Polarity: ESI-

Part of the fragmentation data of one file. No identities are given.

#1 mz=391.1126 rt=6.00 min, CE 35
(195.0276, 999)
(196.0223, 17)
(196.0724, 15)
(270.8608, 11)

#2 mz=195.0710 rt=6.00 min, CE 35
(96.9694, 12)
(110.0465, 10)
(180.0458, 999)
(181.0502, 25)

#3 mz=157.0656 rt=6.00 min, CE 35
(74.0317, 87)
(95.0591, 624)
(112.0874, 77)
(113.0714, 999)
(114.0750, 15)

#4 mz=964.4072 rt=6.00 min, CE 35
(290.1080, 15)
(308.1201, 12)
(350.1345, 10)
(470.1873, 23)
(493.2052, 271)
(494.2089, 39)
(632.2545, 15)
(673.2840, 999)
(674.2877, 194)
(920.4114, 39)
(946.3924, 34)

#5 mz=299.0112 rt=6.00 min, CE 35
(96.9694, 999)
(158.9083, 29)
(159.9090, 30)
(210.0026, 44)
(218.9641, 26)
(226.9538, 65)
(230.9962, 44)
(253.1170, 35)
(254.0132, 57)
(255.0033, 22)
(273.0162, 36)
(279.0026, 139)
(281.1411, 280)
(282.1448, 48)

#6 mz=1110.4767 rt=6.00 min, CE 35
(958.3976, 186)
(958.8995, 166)
(959.4008, 76)
(999.9196, 361)
(1000.4215, 328)
(1000.9228, 153)
(1008.9259, 309)
(1009.4275, 242)
(1009.9291, 98)
(1050.9401, 87)
(1051.4419, 83)
(1059.9462, 999)
(1060.4475, 885)
(1060.9490, 422)

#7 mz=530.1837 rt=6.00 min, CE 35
(410.2224, 999)
(410.7788, 21)
(411.2259, 174)
(450.7561, 21)

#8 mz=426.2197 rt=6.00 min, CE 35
(113.0370, 108)
(175.0433, 287)
(189.1119, 66)
(232.1582, 84)
(250.1704, 999)
(251.1740, 128)
(285.0904, 397)
(286.0939, 36)
(315.0332, 60)
(364.2125, 61)
(365.1602, 144)
(370.1021, 62)
(408.1004, 35)
(408.2061, 38)

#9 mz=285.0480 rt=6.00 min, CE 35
(88.9877, 97)
(186.8556, 23)
(195.0520, 999)
(196.0558, 48)
(212.0826, 22)
(217.0340, 82)
(218.0819, 26)
(242.0932, 246)
(243.0771, 26)
(243.1348, 48)
(248.8466, 90)
(257.9611, 21)
(266.9820, 62)
(269.9513, 30)

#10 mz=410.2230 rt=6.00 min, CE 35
(113.0369, 271)
(114.0400, 12)
(129.0333, 42)
(157.0309, 47)
(175.0431, 623)
(176.0467, 35)
(234.1739, 999)
(235.1775, 137)
(268.8606, 11)
(320.9957, 20)
(330.2038, 10)
(392.2098, 543)
(393.0561, 13)
(393.2132, 104)

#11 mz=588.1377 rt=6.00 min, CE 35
(347.9456, 67)
(384.7604, 93)
(431.1196, 98)
(465.7547, 41)
(488.7386, 75)
(489.7359, 138)
(489.8258, 78)
(489.9958, 41)
(490.1683, 348)
(490.7383, 301)
(491.1716, 50)
(529.0873, 999)
(530.0901, 147)
(570.1618, 45)

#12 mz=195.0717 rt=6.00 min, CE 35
(96.9723, 12)
(179.9903, 999)

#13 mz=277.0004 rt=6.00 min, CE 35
(96.9597, 999)
(127.1124, 25)
(128.0347, 11)
(134.0369, 39)
(147.0480, 27)
(157.0502, 175)
(205.1594, 10)
(232.9978, 12)
(233.1544, 39)
(239.9729, 42)
(240.9736, 10)
(258.9760, 13)
(258.9992, 15)

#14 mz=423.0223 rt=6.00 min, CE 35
(192.9291, 101)
(195.0516, 154)
(253.0799, 99)
(253.9754, 95)
(303.0717, 999)
(303.9581, 80)
(303.9925, 235)
(304.0747, 134)
(325.0535, 244)
(332.9641, 81)
(376.7633, 231)
(385.9943, 185)
(386.9966, 80)
(404.0203, 102)

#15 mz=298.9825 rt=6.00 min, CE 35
(96.9597, 999)
(159.8934, 31)
(199.9689, 423)
(202.0175, 30)
(211.9766, 27)
(218.0125, 89)
(220.0283, 56)
(226.9317, 82)
(253.9886, 42)
(262.8561, 26)
(272.9894, 27)
(278.9758, 130)
(281.1140, 337)
(282.1173, 65)

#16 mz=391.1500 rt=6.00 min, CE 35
(195.0630, 999)
(195.9873, 33)

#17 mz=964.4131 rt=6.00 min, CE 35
(290.1137, 15)
(308.1258, 11)
(470.1932, 23)
(493.2111, 265)
(494.2145, 39)
(673.2899, 999)
(674.2935, 196)
(920.4172, 38)
(921.4198, 12)
(946.3979, 34)
(947.3987, 11)

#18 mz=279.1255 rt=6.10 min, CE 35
(127.0632, 80)
(128.0474, 22)
(133.0420, 65)
(145.0754, 999)
(146.0790, 41)
(232.8965, 44)
(261.1128, 206)
(262.1163, 20)

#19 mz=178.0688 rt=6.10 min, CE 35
(129.0166, 21)
(134.0317, 999)
(135.0210, 15)
(135.0422, 13)
(164.0486, 16)

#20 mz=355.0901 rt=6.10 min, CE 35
(113.0205, 58)
(164.0378, 11)
(174.9655, 17)
(175.0834, 19)
(179.0378, 999)
(179.9994, 76)

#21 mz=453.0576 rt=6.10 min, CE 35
(209.8920, 307)
(271.1292, 109)
(293.9960, 144)
(294.9733, 206)
(325.9031, 999)
(327.9196, 102)
(330.8418, 104)
(332.7997, 123)
(332.8365, 340)
(355.0892, 306)
(362.9937, 164)
(373.9937, 451)
(406.7427, 100)
(407.0437, 204)

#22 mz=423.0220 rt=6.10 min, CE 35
(175.0238, 13)
(179.0569, 72)
(247.0445, 40)
(303.0716, 74)
(304.0754, 11)
(325.0529, 20)
(338.8781, 11)
(355.0890, 999)
(356.0924, 101)
(376.7634, 56)
(385.9932, 11)

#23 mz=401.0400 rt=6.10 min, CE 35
(282.0105, 46)
(303.0715, 352)
(303.9551, 43)
(304.0753, 41)
(320.7759, 999)
(321.7762, 62)
(325.0535, 55)
(329.0688, 49)
(332.8588, 136)
(346.7941, 39)
(354.9961, 38)
(355.0864, 50)
(356.7970, 444)
(357.0109, 195)

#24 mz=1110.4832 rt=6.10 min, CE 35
(958.4040, 189)
(958.9061, 156)
(959.4070, 80)
(999.9261, 359)
(1000.4279, 326)
(1000.9291, 146)
(1008.9323, 312)
(1009.4337, 237)
(1009.9356, 101)
(1050.9464, 77)
(1051.4482, 87)
(1059.9524, 999)
(1060.4539, 917)
(1060.9554, 449)

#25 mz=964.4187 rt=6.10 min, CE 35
(290.1196, 14)
(308.1316, 11)
(470.1989, 21)
(493.2168, 267)
(494.2204, 38)
(673.2956, 999)
(674.2993, 183)
(920.4229, 39)
(946.4036, 33)

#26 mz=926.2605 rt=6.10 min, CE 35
(473.1096, 100)
(474.1155, 35)
(491.1198, 14)
(548.1177, 41)
(591.1721, 38)
(634.1707, 12)
(635.1622, 999)
(636.1664, 200)
(705.1681, 61)
(706.1746, 52)
(829.3553, 33)

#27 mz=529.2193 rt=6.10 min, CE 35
(150.0722, 31)
(308.1085, 999)
(309.1121, 117)

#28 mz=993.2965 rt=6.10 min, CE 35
(582.2505, 150)
(583.2541, 26)
(701.2607, 48)
(702.1994, 158)
(702.2653, 22)
(703.2024, 18)
(873.3466, 28)
(895.3274, 999)
(896.3302, 251)
(975.2817, 82)

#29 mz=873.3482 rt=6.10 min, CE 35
(582.2508, 999)
(583.2532, 150)
(608.2663, 28)
(829.3563, 48)
(830.3591, 11)
(855.3350, 13)

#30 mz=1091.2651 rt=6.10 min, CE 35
(582.2505, 35)
(702.1995, 202)
(703.2020, 27)
(799.3457, 14)
(873.3453, 31)
(895.3271, 450)
(896.3299, 130)
(975.2838, 86)
(992.3568, 25)
(993.2930, 999)
(994.2964, 235)
